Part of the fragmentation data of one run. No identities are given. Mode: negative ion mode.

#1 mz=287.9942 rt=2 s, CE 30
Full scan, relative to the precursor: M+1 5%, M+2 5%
ProductMz;Rel. Int.
52.111;10
59.014;100
74.256;9
114.792;9
231.067;9

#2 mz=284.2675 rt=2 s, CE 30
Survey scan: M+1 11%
ProductMz;Rel. Int.
50.617;10
101.306;8
108.939;8
202.027;8
225.363;10
284.267;100

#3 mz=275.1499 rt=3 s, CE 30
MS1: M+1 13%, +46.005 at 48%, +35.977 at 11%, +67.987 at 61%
ProductMz;Rel. Int.
59.014;100
59.947;30
113.061;33
133.058;38
143.072;47
275.152;87

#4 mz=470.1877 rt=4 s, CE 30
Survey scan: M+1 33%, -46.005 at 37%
ProductMz;Rel. Int.
61.988;100
75.121;21
192.684;19
195.383;21
315.444;19

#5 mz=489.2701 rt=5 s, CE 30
ProductMz;Rel. Int.
54.779;100
65.262;94
73.649;99
146.837;89
264.647;87

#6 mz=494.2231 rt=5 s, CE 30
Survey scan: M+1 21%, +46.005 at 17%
ProductMz;Rel. Int.
61.988;100
61.992;16
75.215;16
106.266;16
152.763;16
194.470;16
299.098;16

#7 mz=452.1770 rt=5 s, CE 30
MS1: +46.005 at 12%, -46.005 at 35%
ProductMz;Rel. Int.
51.083;21
61.988;100
109.425;24

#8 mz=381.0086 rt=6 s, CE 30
ProductMz;Rel. Int.
61.988;19
70.928;14
217.003;100
322.136;19
338.915;18

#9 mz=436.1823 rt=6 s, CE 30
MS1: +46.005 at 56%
ProductMz;Rel. Int.
61.988;100
64.756;21
101.055;23
116.194;26
225.005;23

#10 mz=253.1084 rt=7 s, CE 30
ProductMz;Rel. Int.
79.879;31
125.475;31
209.154;100

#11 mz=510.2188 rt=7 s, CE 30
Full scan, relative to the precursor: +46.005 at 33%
ProductMz;Rel. Int.
61.988;100
251.178;18
258.006;17
319.951;17
462.867;20

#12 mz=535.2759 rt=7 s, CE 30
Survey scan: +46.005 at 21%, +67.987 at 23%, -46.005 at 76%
ProductMz;Rel. Int.
59.014;82
61.988;100
157.807;56
167.943;55
409.364;63

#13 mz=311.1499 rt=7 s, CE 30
ProductMz;Rel. Int.
73.517;79
129.809;95
130.947;100
138.601;86
260.434;86

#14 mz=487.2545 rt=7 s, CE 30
ProductMz;Rel. Int.
59.014;100
87.009;88
193.817;96
236.175;85
246.060;87
288.165;90
395.281;98

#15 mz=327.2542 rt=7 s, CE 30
ProductMz;Rel. Int.
59.014;100
183.159;42
222.741;42
327.256;78

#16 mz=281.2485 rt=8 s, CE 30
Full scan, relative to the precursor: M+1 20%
ProductMz;Rel. Int.
281.141;1
281.183;1
281.249;100
281.330;1

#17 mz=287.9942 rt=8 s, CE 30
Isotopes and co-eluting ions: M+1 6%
ProductMz;Rel. Int.
59.014;100
203.973;13
227.973;19

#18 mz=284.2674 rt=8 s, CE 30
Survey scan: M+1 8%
ProductMz;Rel. Int.
59.014;15
87.009;11
88.987;10
284.267;100

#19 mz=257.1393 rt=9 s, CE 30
ProductMz;Rel. Int.
78.046;32
79.899;35
87.009;40
94.921;29
153.093;40
257.141;100

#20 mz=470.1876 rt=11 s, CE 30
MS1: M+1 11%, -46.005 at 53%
ProductMz;Rel. Int.
61.988;100
63.053;21
99.964;23
169.048;22
251.053;21
336.267;22
389.350;25

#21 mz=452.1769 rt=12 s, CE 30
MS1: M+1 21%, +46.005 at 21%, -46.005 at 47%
ProductMz;Rel. Int.
61.988;100
108.884;22
113.566;23
176.438;23

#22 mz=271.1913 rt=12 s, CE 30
ProductMz;Rel. Int.
87.009;100
271.191;79

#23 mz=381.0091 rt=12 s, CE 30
ProductMz;Rel. Int.
61.988;25
63.555;13
84.535;13
147.128;12
186.429;12
217.003;100
231.312;13

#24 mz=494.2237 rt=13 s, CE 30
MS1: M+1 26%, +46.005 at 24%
ProductMz;Rel. Int.
61.988;100
85.066;17
107.099;19
163.097;17
242.077;20
489.928;19

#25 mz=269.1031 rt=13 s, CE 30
ProductMz;Rel. Int.
137.140;100

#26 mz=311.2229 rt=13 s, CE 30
ProductMz;Rel. Int.
56.956;39
82.958;40
311.221;100

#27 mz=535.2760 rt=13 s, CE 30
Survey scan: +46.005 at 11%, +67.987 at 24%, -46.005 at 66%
ProductMz;Rel. Int.
67.464;100
92.982;85
447.962;86

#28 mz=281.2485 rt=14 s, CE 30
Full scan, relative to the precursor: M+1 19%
ProductMz;Rel. Int.
281.141;1
281.183;1
281.249;100
281.330;1

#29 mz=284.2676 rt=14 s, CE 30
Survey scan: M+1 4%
ProductMz;Rel. Int.
63.899;9
199.142;10
284.268;100

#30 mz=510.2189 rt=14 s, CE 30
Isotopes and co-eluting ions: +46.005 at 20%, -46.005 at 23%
ProductMz;Rel. Int.
61.988;100
128.040;17
191.259;19
502.605;17

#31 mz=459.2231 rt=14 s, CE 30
ProductMz;Rel. Int.
59.014;100
112.985;39
124.948;46
299.160;39

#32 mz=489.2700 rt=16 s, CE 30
ProductMz;Rel. Int.
59.014;100
61.988;72
87.009;98
118.863;62
158.975;72
223.068;76
284.221;65

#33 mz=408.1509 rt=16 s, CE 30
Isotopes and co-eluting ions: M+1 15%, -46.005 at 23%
ProductMz;Rel. Int.
61.988;100
82.061;31
101.087;34
161.146;28
298.103;34

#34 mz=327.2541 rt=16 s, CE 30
ProductMz;Rel. Int.
51.488;42
55.458;42
59.014;100
87.202;42
192.706;43
327.257;100

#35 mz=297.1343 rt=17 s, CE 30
ProductMz;Rel. Int.
151.148;100

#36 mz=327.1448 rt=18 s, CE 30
ProductMz;Rel. Int.
58.968;42
59.014;100
82.953;43
174.898;37
225.988;45
327.147;59

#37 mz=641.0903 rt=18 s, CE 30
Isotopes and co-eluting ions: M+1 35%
ProductMz;Rel. Int.
94.997;100
173.026;73

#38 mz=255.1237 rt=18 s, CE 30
ProductMz;Rel. Int.
140.920;100

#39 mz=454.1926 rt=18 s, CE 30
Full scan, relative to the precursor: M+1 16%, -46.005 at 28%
ProductMz;Rel. Int.
61.988;100
62.693;24
70.432;26
152.974;26
159.291;27

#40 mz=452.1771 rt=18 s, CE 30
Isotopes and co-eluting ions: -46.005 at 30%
ProductMz;Rel. Int.
61.988;100
102.937;19
147.965;17
325.502;18

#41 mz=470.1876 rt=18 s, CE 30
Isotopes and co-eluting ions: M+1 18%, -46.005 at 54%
ProductMz;Rel. Int.
51.044;22
55.061;22
61.988;100
111.914;23

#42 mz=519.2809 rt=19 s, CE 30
ProductMz;Rel. Int.
59.014;100
61.988;71
78.911;67
168.118;65
456.728;55

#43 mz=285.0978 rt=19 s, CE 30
ProductMz;Rel. Int.
59.014;100

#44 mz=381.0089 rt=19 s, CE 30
ProductMz;Rel. Int.
61.989;31
96.940;17
124.025;22
161.870;16
217.003;100
375.755;17

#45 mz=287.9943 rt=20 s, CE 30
ProductMz;Rel. Int.
59.014;100
227.976;12
242.998;10
247.026;8

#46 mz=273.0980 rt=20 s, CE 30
ProductMz;Rel. Int.
59.014;100
87.009;38
125.097;36
134.912;31
141.844;28
169.088;29
213.078;84
273.102;76

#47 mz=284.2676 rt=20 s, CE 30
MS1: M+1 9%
ProductMz;Rel. Int.
50.016;9
142.861;9
279.045;9
284.268;100

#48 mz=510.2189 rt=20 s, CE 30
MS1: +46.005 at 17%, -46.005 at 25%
ProductMz;Rel. Int.
59.014;23
61.988;100
150.033;21
337.056;23
406.674;27

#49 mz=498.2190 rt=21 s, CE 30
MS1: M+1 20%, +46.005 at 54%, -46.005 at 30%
ProductMz;Rel. Int.
61.988;100
80.918;19
88.065;17
229.889;19
239.862;22
263.973;19
275.937;20
313.189;17
374.192;18

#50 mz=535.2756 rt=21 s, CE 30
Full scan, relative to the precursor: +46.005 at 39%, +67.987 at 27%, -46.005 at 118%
ProductMz;Rel. Int.
61.988;100
84.103;43
141.155;46
153.983;49
192.842;43
244.897;45
372.739;41

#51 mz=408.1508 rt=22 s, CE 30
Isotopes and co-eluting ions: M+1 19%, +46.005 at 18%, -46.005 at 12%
ProductMz;Rel. Int.
60.971;18
61.942;18
61.988;100
287.152;20
375.904;20

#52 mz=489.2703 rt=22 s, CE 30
ProductMz;Rel. Int.
54.051;41
59.014;100
61.988;56
87.009;63
87.904;44
141.951;46
143.073;47
222.805;46
422.490;41
425.761;46
442.401;42
456.856;39
486.888;40

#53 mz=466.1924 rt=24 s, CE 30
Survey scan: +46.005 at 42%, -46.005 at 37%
ProductMz;Rel. Int.
61.988;100
66.686;23
74.904;25
75.612;24
223.349;25

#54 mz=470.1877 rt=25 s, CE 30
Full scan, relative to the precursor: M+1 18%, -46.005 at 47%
ProductMz;Rel. Int.
60.271;21
61.988;100
80.738;23
93.158;22
176.585;23
463.831;23

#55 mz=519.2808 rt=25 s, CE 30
ProductMz;Rel. Int.
59.014;100
61.989;73
87.010;52
115.072;52
421.370;52

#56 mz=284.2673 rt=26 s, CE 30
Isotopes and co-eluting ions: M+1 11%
ProductMz;Rel. Int.
59.014;14
118.126;12
237.074;11
284.268;100

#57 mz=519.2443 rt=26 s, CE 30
ProductMz;Rel. Int.
59.014;100
61.988;84
104.535;61
216.020;58
273.515;70

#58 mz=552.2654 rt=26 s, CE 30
ProductMz;Rel. Int.
59.975;32
61.988;100
134.823;32
432.907;36

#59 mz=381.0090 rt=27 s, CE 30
ProductMz;Rel. Int.
59.109;18
61.988;23
145.739;20
206.118;18
217.003;100

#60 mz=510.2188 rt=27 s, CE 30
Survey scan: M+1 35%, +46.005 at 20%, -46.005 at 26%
ProductMz;Rel. Int.
61.988;100
146.839;18
399.994;17
452.748;19

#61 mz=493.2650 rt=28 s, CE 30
ProductMz;Rel. Int.
53.043;14
61.988;100
64.065;13
64.981;14
68.023;14
89.100;17
158.968;15
325.039;14
380.867;17
458.221;16

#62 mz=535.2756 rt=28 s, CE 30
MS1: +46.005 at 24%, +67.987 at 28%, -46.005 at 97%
ProductMz;Rel. Int.
59.014;100
70.513;67
71.540;78
78.169;68
89.371;77
95.430;63
249.121;87
407.875;82

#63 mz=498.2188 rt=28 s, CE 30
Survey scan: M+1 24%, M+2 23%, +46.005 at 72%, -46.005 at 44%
ProductMz;Rel. Int.
61.988;100
71.679;22
76.497;22
81.748;21
104.640;28
131.720;25
166.390;27
168.890;25
271.782;24
294.640;20

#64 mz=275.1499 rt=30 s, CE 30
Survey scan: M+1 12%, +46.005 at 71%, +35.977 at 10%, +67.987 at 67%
ProductMz;Rel. Int.
59.014;67
87.009;38
137.896;42
143.072;66
183.169;35
263.229;48
275.152;100

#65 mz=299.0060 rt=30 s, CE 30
ProductMz;Rel. Int.
59.014;30
87.009;18
217.003;100
276.241;11

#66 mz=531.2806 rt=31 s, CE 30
ProductMz;Rel. Int.
59.014;51
61.988;100
65.951;41
89.923;47
395.681;41

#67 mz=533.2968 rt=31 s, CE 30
ProductMz;Rel. Int.
61.988;100
100.006;79
282.801;78
293.771;82

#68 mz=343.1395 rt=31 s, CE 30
ProductMz;Rel. Int.
59.014;100
87.009;45
208.057;44
267.152;45
321.710;41
343.143;55

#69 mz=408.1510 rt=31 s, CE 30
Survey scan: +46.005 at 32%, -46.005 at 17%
ProductMz;Rel. Int.
54.149;28
54.996;25
61.988;100
94.347;25
94.373;23
98.701;22
110.048;27

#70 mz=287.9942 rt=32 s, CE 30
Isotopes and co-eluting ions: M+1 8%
ProductMz;Rel. Int.
59.014;100
76.077;10
203.973;15
227.974;15

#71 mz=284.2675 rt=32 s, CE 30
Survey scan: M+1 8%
ProductMz;Rel. Int.
97.992;9
187.790;8
202.988;9
284.268;100

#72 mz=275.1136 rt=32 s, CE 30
ProductMz;Rel. Int.
59.014;100
86.990;30
87.880;34
143.071;46
275.117;53

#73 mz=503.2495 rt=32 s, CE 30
ProductMz;Rel. Int.
59.014;100
61.988;55
101.056;43
153.138;43

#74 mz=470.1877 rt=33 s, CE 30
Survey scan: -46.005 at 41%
ProductMz;Rel. Int.
54.297;21
61.461;21
61.988;100
138.821;23
163.744;22

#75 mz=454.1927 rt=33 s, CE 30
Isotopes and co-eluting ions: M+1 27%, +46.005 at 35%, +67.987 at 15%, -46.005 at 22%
ProductMz;Rel. Int.
52.420;23
59.067;24
61.988;100
247.555;23

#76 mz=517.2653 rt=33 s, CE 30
ProductMz;Rel. Int.
59.014;100
61.988;91
74.848;76
80.285;77
280.416;86

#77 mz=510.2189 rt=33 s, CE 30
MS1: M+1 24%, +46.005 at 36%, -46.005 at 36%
ProductMz;Rel. Int.
55.973;21
61.988;100
121.107;21
206.869;23
268.094;25
353.707;23
424.877;24

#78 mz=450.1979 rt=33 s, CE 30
ProductMz;Rel. Int.
61.988;100
225.908;32
395.087;23
410.333;24

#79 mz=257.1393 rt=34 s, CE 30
ProductMz;Rel. Int.
257.106;75
257.141;100
257.175;49
257.239;54

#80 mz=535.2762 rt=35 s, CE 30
ProductMz;Rel. Int.
61.989;100
135.479;45
139.243;46
152.704;49
300.018;54
398.295;57

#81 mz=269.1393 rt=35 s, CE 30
ProductMz;Rel. Int.
109.001;100

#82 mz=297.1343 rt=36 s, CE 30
ProductMz;Rel. Int.
150.025;100

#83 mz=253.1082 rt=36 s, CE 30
ProductMz;Rel. Int.
55.016;34
128.072;30
209.156;100
217.851;52

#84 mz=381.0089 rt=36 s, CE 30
ProductMz;Rel. Int.
50.070;57
61.988;100
68.302;58
80.571;50
87.729;58
139.096;49
216.591;71

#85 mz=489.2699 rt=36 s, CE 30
ProductMz;Rel. Int.
59.014;100
159.199;48
432.809;37
436.409;37

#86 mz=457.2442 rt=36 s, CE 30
ProductMz;Rel. Int.
59.014;32
61.988;7
136.040;100
170.986;7

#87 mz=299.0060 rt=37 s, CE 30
ProductMz;Rel. Int.
59.014;100
74.053;28
87.009;40
137.158;29
217.002;62
282.995;57

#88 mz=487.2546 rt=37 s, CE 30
ProductMz;Rel. Int.
59.014;71
61.988;100
65.090;51
68.983;52
162.837;50
312.691;52

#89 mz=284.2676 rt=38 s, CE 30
ProductMz;Rel. Int.
59.014;27
233.778;7
284.268;100

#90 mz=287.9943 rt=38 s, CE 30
ProductMz;Rel. Int.
59.014;100
61.988;14
77.987;12

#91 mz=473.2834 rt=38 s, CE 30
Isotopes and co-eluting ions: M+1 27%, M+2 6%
ProductMz;Rel. Int.
52.587;5
59.014;63
117.760;1
125.219;1
473.283;100

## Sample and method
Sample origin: Caenorhabditis elegans
MS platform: Thermo Orbitrap ID-X Tribrid
Medium: NGM plates with OP50, 51 mM NaCl
Method: negative mode lipidomics, C18
Time: day 1 adult
Material: whole worms (day 1 adults)
Genotype: osm-8(dr170) mutant
Sample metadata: sample source: C.Elegans tissue
Project: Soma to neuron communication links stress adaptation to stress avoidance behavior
